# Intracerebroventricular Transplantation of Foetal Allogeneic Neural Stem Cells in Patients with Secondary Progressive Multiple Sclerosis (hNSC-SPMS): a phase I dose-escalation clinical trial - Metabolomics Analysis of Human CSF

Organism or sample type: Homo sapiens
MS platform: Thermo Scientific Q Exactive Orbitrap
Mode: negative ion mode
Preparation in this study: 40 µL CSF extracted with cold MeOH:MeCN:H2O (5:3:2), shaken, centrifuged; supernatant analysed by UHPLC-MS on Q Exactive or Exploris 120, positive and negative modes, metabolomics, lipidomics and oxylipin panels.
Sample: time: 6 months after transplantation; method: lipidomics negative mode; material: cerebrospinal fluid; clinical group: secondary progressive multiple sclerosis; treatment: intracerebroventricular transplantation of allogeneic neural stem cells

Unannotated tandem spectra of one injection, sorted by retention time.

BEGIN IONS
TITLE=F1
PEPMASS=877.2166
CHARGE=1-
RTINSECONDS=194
91.0208 79
108.9687 12
165.0402 38
178.0577 12
205.0793 13
223.0281 100
251.0510 14
286.1479 15
600.2401 14
729.7034 16
END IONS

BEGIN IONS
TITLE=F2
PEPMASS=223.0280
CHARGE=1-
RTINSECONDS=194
59.9659 1
74.9893 5
92.9999 3
149.0087 4
206.9968 3
223.0280 100
END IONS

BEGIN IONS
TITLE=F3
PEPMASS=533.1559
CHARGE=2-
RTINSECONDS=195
59.0124 20
81.5333 9
86.2302 9
88.4799 9
89.0414 100
95.9188 10
148.0251 9
163.0607 20
473.3827 16
533.1569 11
END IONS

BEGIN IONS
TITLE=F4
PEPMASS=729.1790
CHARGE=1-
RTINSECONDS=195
66.0005 26
89.0414 100
94.9486 26
340.9806 49
392.9276 31
564.8089 34
593.1248 68
END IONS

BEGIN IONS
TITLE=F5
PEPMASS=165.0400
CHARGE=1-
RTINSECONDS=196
74.9893 5
91.0207 4
92.9999 6
149.0085 100
165.0399 14
END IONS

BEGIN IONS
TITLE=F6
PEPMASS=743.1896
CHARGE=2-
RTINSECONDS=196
89.0414 74
163.0605 4
223.0279 4
340.9832 6
490.9998 100
521.0820 7
563.0380 18
565.0196 10
593.1215 13
653.0900 34
END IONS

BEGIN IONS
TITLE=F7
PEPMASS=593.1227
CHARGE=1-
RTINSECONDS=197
89.0414 100
163.0609 6
223.0276 4
340.9827 25
413.0205 7
415.0016 11
431.0331 10
593.1224 40
END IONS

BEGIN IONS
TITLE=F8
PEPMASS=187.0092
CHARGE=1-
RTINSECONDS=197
59.0124 59
117.0033 13
117.0799 3
129.0654 3
144.9983 4
159.0140 100
159.0498 7
187.0089 6
END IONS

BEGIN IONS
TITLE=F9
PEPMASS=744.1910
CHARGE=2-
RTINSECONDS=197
89.0414 100
341.9836 7
490.9994 58
492.0005 87
563.0443 8
564.0395 22
565.0215 7
566.0204 7
594.1172 16
654.0912 48
END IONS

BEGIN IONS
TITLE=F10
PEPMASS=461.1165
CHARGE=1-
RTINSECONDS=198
89.0414 81
264.9849 3
281.0160 26
282.9949 6
339.0033 16
355.0377 7
357.0153 3
371.0660 100
445.0853 9
END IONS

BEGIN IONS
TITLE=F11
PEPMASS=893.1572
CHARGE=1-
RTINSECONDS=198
89.0414 35
192.0604 12
491.0010 15
623.0079 17
713.0587 100
END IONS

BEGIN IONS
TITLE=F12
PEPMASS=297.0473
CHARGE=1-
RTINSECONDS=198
101.1225 4
131.9974 5
149.0085 76
191.9115 5
264.9855 27
281.0151 24
297.0474 100
END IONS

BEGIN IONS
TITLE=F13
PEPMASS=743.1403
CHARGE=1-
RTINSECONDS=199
89.0414 80
223.0264 5
340.9824 9
474.9667 5
490.9283 6
490.9994 100
563.0399 14
565.0194 8
593.1242 17
653.0894 37
END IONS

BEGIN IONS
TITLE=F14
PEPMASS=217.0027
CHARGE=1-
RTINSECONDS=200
59.0124 100
79.9563 4
85.0187 5
174.9917 31
217.0021 14
END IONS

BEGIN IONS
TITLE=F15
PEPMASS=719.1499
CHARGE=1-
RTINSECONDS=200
52.0749 34
89.0415 52
440.8889 44
446.2658 43
593.1208 100
651.2096 42
END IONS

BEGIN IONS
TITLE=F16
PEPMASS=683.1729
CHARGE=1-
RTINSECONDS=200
89.0414 100
227.8109 5
340.9825 20
346.8431 5
352.2858 5
415.0021 9
431.0314 13
491.6931 5
514.7867 5
593.1229 69
END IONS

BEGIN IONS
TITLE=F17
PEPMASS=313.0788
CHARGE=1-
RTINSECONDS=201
74.9893 12
91.0207 100
93.0000 15
223.0284 3
END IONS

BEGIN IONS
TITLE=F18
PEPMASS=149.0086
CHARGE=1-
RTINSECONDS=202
65.0130 2
65.9970 2
74.9894 6
91.0291 2
92.9999 7
120.9536 2
136.1277 1
140.0891 1
149.0085 100
END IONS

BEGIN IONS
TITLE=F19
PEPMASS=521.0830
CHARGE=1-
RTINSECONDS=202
59.0124 16
89.0413 81
282.9953 23
340.9835 100
371.0656 32
398.9727 22
415.0012 22
431.0327 57
456.4382 17
521.0858 75
END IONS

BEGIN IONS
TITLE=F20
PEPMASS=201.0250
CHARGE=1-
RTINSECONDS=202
59.0124 100
157.0350 5
159.0140 7
201.0249 11
END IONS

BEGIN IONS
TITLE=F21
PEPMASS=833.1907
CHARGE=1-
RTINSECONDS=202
73.9141 21
89.0416 40
490.9968 100
653.0933 32
END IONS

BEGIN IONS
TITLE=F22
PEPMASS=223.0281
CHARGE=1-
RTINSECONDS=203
74.9894 4
92.9999 3
149.0086 4
180.9651 1
194.9809 1
206.9966 3
223.0280 100
END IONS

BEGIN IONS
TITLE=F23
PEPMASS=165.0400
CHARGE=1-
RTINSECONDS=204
74.9893 5
91.0206 5
92.9999 7
149.0085 100
165.0400 14
END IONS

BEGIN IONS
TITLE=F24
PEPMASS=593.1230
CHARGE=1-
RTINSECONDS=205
55.9910 5
66.9788 6
89.0415 100
93.9879 6
340.9823 22
401.4546 7
415.0015 10
593.1217 33
END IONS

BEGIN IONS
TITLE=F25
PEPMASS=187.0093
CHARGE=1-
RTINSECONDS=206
59.0124 54
117.0031 9
135.9662 3
159.0140 100
159.0505 10
187.0094 7
END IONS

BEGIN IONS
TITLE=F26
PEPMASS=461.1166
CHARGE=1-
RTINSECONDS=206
89.0414 90
264.9853 4
281.0160 26
282.9952 9
339.0035 15
355.0348 8
371.0662 100
445.0846 12
END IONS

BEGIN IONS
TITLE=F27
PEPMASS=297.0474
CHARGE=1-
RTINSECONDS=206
70.9935 8
127.8669 9
149.0084 78
264.9849 33
271.8776 9
281.0151 37
297.0478 100
END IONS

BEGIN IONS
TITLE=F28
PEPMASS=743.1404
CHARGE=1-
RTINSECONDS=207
89.0414 45
91.8839 18
94.8907 19
180.8103 19
216.0908 17
305.3680 18
437.9610 20
490.9994 100
653.0947 38
697.5516 19
END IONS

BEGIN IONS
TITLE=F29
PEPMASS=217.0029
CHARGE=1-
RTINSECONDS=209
59.0124 100
63.0834 5
86.0513 5
107.0410 5
174.9913 44
217.0029 21
END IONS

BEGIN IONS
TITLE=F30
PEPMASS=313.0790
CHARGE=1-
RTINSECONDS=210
74.9894 9
91.0207 100
92.9999 15
223.0282 3
297.0483 3
END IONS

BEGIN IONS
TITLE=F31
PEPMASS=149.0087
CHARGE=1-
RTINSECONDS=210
57.9565 1
65.0129 3
65.9971 2
74.9893 7
77.0084 2
92.9999 10
120.9542 2
146.0441 2
149.0085 100
END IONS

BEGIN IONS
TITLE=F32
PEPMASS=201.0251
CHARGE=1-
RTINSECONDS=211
59.0124 100
157.0347 4
159.0142 8
201.0247 13
END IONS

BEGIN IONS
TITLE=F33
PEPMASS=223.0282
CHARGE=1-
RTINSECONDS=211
59.9655 1
74.9893 4
93.0000 4
149.0084 4
180.9651 1
194.9808 1
206.9959 2
223.0280 100
END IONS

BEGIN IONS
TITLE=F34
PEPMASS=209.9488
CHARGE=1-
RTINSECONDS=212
61.9869 100
209.9489 39
END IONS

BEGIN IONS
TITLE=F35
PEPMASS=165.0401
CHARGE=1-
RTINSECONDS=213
74.9893 6
91.0207 4
92.9999 7
149.0085 100
165.0400 15
END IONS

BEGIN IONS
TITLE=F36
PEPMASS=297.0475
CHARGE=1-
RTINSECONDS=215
94.0423 14
149.0088 64
188.2238 11
213.9520 14
264.9851 56
281.0163 27
297.0478 100
END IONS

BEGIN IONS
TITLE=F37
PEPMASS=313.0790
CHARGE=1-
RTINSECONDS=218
74.9892 8
91.0207 100
92.9999 16
END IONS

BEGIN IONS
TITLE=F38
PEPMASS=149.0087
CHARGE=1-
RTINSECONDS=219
65.0130 3
65.9970 3
74.9893 6
93.0000 7
120.9537 3
132.0056 2
149.0085 100
END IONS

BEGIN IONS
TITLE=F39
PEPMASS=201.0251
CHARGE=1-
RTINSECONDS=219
59.0124 100
157.0348 6
159.0142 9
201.0250 13
END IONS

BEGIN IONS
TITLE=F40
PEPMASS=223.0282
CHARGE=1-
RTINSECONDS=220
74.9893 4
92.9999 4
149.0085 3
180.9657 1
194.9817 1
206.9963 3
223.0280 100
END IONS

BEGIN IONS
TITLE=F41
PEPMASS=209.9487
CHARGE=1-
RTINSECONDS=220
61.9869 100
209.9486 37
END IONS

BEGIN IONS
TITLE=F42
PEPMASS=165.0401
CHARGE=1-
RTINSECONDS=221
74.9893 5
91.0206 4
92.9999 9
149.0085 100
165.0401 15
END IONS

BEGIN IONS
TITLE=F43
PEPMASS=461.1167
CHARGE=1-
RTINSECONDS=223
89.0414 87
281.0154 27
282.9963 5
299.0266 3
339.0040 16
355.0345 7
371.0661 100
445.0841 10
END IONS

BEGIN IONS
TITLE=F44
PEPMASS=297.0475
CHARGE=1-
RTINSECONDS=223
133.0883 14
134.1325 13
149.0085 100
264.9854 39
281.0185 26
297.0476 100
END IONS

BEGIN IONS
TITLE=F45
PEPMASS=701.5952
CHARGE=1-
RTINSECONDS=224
50.0407 14
56.0260 17
59.0124 100
292.8849 19
327.3333 21
387.2732 29
448.8127 22
585.2119 21
641.5746 69
665.1759 24
END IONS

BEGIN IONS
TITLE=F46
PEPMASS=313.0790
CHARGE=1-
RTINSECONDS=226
74.9894 13
91.0207 100
92.9999 16
223.0284 4
END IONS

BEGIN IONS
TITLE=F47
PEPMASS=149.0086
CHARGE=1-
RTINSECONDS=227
65.0130 4
65.9972 4
74.9892 7
93.0000 8
107.1438 3
120.9540 4
149.0086 100
END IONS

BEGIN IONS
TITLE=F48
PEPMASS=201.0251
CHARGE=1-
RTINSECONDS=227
59.0124 100
157.0348 5
159.0143 5
201.0250 12
END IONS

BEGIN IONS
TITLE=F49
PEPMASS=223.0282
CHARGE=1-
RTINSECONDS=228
59.0123 1
74.9893 4
92.9999 4
149.0086 4
180.9655 1
194.9809 1
206.9964 2
223.0280 100
END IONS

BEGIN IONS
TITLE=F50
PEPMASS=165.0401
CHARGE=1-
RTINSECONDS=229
74.9893 5
91.0206 4
93.0000 7
149.0085 100
165.0399 14
END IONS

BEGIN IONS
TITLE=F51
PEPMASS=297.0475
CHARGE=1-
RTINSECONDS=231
149.0089 81
179.8925 16
229.0190 19
264.9857 44
277.2091 16
281.0141 21
297.0489 100
END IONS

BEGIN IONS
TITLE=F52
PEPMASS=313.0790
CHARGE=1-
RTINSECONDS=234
74.9893 13
91.0207 100
93.0001 14
223.0293 5
END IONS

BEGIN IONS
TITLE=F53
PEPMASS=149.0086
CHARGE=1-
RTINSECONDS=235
65.0131 7
65.9970 5
88.9441 3
92.9999 7
96.0270 2
149.0085 100
END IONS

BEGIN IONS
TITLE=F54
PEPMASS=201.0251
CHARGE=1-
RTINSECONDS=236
59.0124 100
157.0351 6
159.0136 7
201.0252 10
END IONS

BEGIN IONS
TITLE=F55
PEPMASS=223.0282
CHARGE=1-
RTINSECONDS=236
74.9893 4
92.9999 4
149.0082 3
180.9649 1
206.9970 3
213.8069 1
223.0280 100
END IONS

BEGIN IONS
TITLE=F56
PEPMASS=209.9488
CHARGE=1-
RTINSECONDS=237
61.9869 100
209.9486 35
END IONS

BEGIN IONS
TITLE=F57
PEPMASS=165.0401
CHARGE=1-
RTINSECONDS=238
74.9893 5
91.0207 5
92.9999 8
149.0085 100
165.0400 16
END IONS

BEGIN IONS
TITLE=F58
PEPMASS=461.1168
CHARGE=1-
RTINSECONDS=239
89.0414 90
264.9854 4
281.0164 29
282.9958 6
339.0036 15
355.0337 6
357.0159 3
371.0663 100
445.0852 9
461.1169 4
END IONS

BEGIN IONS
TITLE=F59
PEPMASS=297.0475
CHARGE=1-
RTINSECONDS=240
149.0088 75
180.1378 18
221.9466 19
264.9851 33
281.0148 25
297.0462 100
END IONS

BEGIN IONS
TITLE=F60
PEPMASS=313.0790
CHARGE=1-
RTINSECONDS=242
74.9893 11
91.0207 100
93.0002 14
223.0274 5
END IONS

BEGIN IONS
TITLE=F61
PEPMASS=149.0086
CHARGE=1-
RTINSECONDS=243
65.0131 6
65.9970 5
71.9155 3
74.9893 7
93.0003 3
128.1271 3
135.1175 3
149.0085 100
END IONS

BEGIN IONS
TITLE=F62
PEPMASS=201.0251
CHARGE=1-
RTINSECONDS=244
59.0124 100
157.0347 5
159.0141 7
201.0249 12
END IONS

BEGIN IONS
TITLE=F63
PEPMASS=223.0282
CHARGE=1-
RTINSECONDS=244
74.9893 4
93.0000 4
149.0083 3
194.9815 1
206.9966 2
223.0280 100
END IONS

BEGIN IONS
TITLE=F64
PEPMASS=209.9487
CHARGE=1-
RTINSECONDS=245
61.9869 100
209.9486 32
END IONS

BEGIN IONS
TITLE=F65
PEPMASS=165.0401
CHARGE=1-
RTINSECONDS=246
74.9893 6
91.0206 4
92.9999 6
149.0085 100
165.0400 15
END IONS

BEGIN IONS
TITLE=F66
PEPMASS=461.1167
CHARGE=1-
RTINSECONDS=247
89.0414 80
264.9844 4
281.0157 31
282.9953 8
339.0036 14
355.0347 8
371.0661 100
375.0244 4
445.0840 7
END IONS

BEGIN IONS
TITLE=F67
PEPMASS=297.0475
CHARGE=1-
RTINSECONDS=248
65.0220 13
74.0890 15
90.0590 13
149.0087 61
264.9843 25
297.0484 100
END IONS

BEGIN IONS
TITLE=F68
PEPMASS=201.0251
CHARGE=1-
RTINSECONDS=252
59.0124 100
157.0348 4
159.0140 8
201.0250 13
END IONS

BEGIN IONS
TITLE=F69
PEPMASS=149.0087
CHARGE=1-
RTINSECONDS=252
64.0055 3
65.0131 6
74.9894 4
93.0000 6
120.9539 4
131.0600 4
149.0086 100
END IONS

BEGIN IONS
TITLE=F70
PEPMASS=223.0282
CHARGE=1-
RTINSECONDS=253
74.9893 4
92.9999 4
149.0087 4
194.9806 1
206.9968 2
223.0280 100
END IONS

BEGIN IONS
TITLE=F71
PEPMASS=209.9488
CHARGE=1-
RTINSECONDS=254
61.9869 100
209.9485 32
END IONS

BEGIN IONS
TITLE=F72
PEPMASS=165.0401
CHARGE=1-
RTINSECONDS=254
74.9892 6
91.0207 3
92.9999 6
149.0085 100
165.0400 16
END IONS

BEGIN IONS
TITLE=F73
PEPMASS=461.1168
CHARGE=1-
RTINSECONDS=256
89.0414 82
264.9858 3
281.0161 31
282.9962 5
339.0042 15
355.0350 4
357.0133 5
371.0663 100
445.0836 10
END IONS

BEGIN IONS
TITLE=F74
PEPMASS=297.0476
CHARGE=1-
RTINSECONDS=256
149.0077 79
264.9848 47
281.0152 23
297.0484 100
END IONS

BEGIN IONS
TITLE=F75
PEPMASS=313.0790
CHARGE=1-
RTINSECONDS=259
74.9892 11
91.0207 100
92.9999 16
223.0288 4
END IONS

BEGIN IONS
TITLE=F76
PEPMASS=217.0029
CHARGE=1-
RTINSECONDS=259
59.0124 100
64.9312 4
82.9445 5
174.9915 34
217.0036 20
END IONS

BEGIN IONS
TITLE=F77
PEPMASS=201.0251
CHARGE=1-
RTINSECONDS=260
59.0124 100
157.0346 5
159.0142 6
201.0249 12
END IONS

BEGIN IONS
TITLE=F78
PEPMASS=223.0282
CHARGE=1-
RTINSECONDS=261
59.0124 1
74.9893 4
92.9998 4
138.8479 1
149.0087 5
194.9807 1
206.9962 3
223.0280 100
END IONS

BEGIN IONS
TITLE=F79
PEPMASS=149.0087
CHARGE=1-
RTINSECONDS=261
55.9402 3
65.0129 6
74.9894 6
81.1133 3
92.9999 7
106.1334 3
120.9540 3
140.0261 3
149.0085 100
END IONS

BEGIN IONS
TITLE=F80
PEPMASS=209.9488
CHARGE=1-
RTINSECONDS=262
61.9869 100
209.9486 37
END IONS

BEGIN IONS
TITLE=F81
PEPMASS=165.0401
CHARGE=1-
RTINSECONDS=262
74.9893 5
91.0206 3
93.0000 7
149.0085 100
165.0400 17
END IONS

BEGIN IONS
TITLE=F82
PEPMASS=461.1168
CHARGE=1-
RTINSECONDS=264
89.0414 79
281.0165 31
282.9959 8
339.0035 22
355.0353 6
371.0664 100
445.0854 11
END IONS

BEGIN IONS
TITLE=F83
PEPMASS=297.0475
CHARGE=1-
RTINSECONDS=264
52.9157 17
54.9863 17
65.9170 22
149.0087 69
264.9848 52
281.0158 29
282.9489 23
297.0475 100
END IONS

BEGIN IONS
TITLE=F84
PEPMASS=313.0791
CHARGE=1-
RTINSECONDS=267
74.9894 11
91.0207 100
93.0000 15
223.0291 4
END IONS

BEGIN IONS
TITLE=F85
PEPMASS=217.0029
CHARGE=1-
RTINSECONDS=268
59.0124 100
115.9192 4
174.9913 44
180.1514 5
217.0027 17
END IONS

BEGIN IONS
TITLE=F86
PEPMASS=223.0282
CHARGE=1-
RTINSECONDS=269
59.0124 1
59.9656 1
74.9893 4
92.9999 3
149.0084 3
166.1111 1
180.9655 1
194.9807 1
206.9962 2
223.0281 100
END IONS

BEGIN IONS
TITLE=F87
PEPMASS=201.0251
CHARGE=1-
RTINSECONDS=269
59.0124 100
157.0347 6
159.0143 5
201.0248 12
END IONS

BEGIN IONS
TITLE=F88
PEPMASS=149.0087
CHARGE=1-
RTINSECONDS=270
65.0131 5
65.9970 4
74.9893 6
79.9495 3
93.0000 3
139.0072 3
149.0085 100
END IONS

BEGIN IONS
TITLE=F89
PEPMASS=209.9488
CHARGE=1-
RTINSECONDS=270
61.9869 100
209.9486 36
END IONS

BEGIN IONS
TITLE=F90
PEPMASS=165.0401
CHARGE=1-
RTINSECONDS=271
74.9893 5
91.0208 3
92.9999 8
149.0085 100
165.0400 17
END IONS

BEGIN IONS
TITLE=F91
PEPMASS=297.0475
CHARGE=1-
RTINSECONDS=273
149.0088 69
264.9847 37
297.0494 100
END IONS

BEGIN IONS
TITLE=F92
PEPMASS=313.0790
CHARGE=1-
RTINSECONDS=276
74.9894 9
91.0207 100
92.9998 16
223.0291 4
END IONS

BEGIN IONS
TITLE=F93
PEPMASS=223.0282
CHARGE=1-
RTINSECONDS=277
59.0124 1
74.9894 4
93.0001 3
149.0087 4
180.9653 1
194.9811 1
206.9961 1
223.0280 100
END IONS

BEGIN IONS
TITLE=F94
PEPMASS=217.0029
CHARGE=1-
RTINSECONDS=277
59.0124 100
63.9743 4
88.1117 5
132.9800 6
174.9918 44
217.0027 14
END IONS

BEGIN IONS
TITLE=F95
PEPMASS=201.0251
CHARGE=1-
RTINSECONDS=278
59.0124 100
157.0350 5
159.0141 7
201.0250 12
END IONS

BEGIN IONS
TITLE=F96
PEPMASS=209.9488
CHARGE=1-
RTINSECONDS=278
61.9869 100
209.9487 36
END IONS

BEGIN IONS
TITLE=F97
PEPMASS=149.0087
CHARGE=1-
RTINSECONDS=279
65.0131 5
65.9969 4
74.9894 8
93.0001 7
100.0216 4
120.9534 5
149.0085 100
END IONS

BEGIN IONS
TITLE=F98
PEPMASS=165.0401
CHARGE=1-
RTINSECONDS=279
74.9892 4
91.0208 4
93.0000 8
149.0085 100
165.0400 15
END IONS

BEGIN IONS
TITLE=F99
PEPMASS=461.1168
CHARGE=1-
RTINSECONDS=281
89.0414 82
223.0277 4
264.9862 4
281.0156 26
282.9959 7
339.0024 18
355.0347 7
357.0149 5
371.0662 100
445.0852 9
END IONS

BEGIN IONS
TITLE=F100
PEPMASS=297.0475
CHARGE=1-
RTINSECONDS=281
50.0297 11
62.9435 12
77.9282 16
149.0085 67
164.1496 16
264.9847 39
281.0175 19
297.0472 100
END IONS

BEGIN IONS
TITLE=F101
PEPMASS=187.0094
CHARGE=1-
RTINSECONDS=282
59.0124 57
115.0240 4
117.0029 8
144.9986 4
159.0141 100
159.0506 8
187.0093 4
END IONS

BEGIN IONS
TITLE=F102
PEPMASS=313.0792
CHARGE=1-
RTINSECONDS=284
74.9892 11
91.0207 100
93.0000 16
223.0280 4
END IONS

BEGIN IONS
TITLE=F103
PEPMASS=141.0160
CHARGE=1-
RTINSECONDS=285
59.0124 100
END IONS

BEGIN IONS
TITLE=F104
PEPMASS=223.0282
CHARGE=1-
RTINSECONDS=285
59.9659 1
74.9893 4
92.9999 4
149.0086 3
206.9966 2
223.0280 100
END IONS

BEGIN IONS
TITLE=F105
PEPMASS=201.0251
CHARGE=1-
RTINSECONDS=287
59.0124 100
157.0351 6
158.8919 9
159.0142 8
159.8933 5
201.0240 13
END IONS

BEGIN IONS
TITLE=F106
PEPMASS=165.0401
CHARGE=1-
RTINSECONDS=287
74.9893 5
91.0207 4
93.0000 7
149.0085 100
165.0400 16
END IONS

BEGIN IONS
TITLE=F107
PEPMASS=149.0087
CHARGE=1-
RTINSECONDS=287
65.0130 2
74.9895 4
75.9813 2
93.0000 7
104.8903 2
112.9508 2
128.1387 2
149.0086 100
END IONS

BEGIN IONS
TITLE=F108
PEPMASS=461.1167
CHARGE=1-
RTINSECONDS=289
89.0414 89
264.9860 3
281.0160 25
282.9955 7
339.0036 16
355.0349 8
357.0119 3
371.0663 100
375.0270 3
445.0839 11
END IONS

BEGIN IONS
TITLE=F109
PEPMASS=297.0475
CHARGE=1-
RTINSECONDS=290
55.9631 11
66.0712 13
74.0519 10
110.8531 13
149.0084 74
264.9839 53
273.8474 11
281.0153 33
297.0472 100
END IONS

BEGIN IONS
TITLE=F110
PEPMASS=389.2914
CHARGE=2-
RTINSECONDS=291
59.0124 100
75.0886 9
102.5188 9
117.0711 10
202.4811 11
211.5654 11
282.9948 27
291.1402 11
299.0270 52
306.0123 11
END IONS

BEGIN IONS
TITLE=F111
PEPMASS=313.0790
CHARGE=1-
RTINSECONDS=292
74.9894 11
91.0207 100
93.0001 13
223.0278 5
END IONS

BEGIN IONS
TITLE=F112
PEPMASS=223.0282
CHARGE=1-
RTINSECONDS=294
59.0124 1
74.9893 3
93.0000 4
149.0083 4
206.9958 2
223.0280 100
END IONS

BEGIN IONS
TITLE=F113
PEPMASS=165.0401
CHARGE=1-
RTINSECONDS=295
74.9893 5
91.0206 4
92.9999 8
149.0085 100
165.0399 16
END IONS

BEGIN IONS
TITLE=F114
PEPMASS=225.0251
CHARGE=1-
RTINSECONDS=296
76.9143 4
93.0002 4
96.8793 3
99.0496 3
103.9232 3
225.0253 100
END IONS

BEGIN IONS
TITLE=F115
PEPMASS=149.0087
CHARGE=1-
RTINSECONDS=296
93.0000 8
145.8361 4
149.0086 100
END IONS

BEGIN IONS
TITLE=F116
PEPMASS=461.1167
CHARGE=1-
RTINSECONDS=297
89.0414 80
223.0285 4
264.9844 4
281.0158 24
282.9946 8
339.0032 13
355.0343 6
371.0664 100
445.0858 11
461.1186 4
END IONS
